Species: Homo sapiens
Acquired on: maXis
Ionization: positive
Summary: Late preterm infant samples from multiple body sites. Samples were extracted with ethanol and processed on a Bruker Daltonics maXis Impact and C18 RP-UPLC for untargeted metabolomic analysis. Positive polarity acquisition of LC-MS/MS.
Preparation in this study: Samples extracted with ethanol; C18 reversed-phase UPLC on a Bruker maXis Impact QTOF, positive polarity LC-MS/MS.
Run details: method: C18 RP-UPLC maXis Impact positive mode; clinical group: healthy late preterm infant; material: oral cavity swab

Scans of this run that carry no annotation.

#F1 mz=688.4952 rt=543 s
115.077;360  117.092;999  157.105;327  157.122;281  175.135;693  233.178;368  313.203;279  331.212;343  389.254;740  447.298;703  505.341;580  563.383;552  621.427;424  679.471;389

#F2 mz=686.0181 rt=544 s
87.045;190  99.082;238  115.077;620  117.092;999  157.123;344  175.135;567  233.179;445  331.214;241  389.256;762  447.299;660  505.342;545  563.385;600  621.427;367  679.469;416

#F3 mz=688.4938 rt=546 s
115.076;999  117.092;414  157.124;202  175.135;258  311.186;167  329.201;168  387.241;300  389.258;217  445.283;290  447.300;183  503.325;191  505.342;236  621.425;225  679.461;176

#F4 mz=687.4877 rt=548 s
115.077;998  117.091;199  173.118;121  175.132;127  185.117;143  311.184;199  337.110;138  387.243;240  445.287;208  503.330;156  684.464;999  684.962;796  685.466;389  685.965;148

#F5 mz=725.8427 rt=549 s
117.092;102  175.134;73  233.177;73  361.278;92  389.255;87  438.293;82  447.298;91  467.313;82  496.338;82  505.342;81  563.382;76  621.422;60  679.469;63  725.844;999

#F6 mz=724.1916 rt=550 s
99.082;599  117.092;878  175.135;889  186.126;503  361.276;890  389.255;836  438.293;999  447.296;960  467.314;669  496.337;519  505.339;852  563.382;937  621.421;772  679.469;718

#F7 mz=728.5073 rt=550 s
117.092;50  175.136;31  184.076;54  389.256;36  447.297;31  505.341;37  563.380;30  724.977;63  725.508;500  725.842;628  726.176;415  726.511;179  726.844;66  728.508;999

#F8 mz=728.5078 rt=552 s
117.091;33  175.136;25  184.075;25  389.257;35  447.299;42  505.341;32  563.383;30  621.426;25  725.507;227  725.841;270  726.177;191  726.509;90  726.847;29  728.508;999

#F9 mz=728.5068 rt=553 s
117.092;32  175.135;27  186.126;20  389.255;32  447.297;37  505.341;32  563.383;29  621.425;26  725.506;175  725.841;194  726.176;150  726.514;74  726.844;33  728.508;999

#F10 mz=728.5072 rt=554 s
117.093;34  186.126;20  389.255;36  447.298;47  505.341;34  563.383;31  621.427;28  679.466;22  725.506;141  725.842;161  726.176;121  726.511;65  726.843;28  728.508;999

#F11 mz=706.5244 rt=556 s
87.045;165  99.082;163  108.087;253  115.076;205  117.092;429  137.108;90  157.124;211  166.132;67  175.135;363  184.075;373  233.177;135  291.222;50  365.141;999  366.142;176

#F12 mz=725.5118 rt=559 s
115.076;74  117.092;83  361.279;146  389.255;102  409.271;95  438.293;109  447.296;102  467.313;93  496.339;77  505.341;94  563.381;71  679.469;85  723.400;159  725.507;999
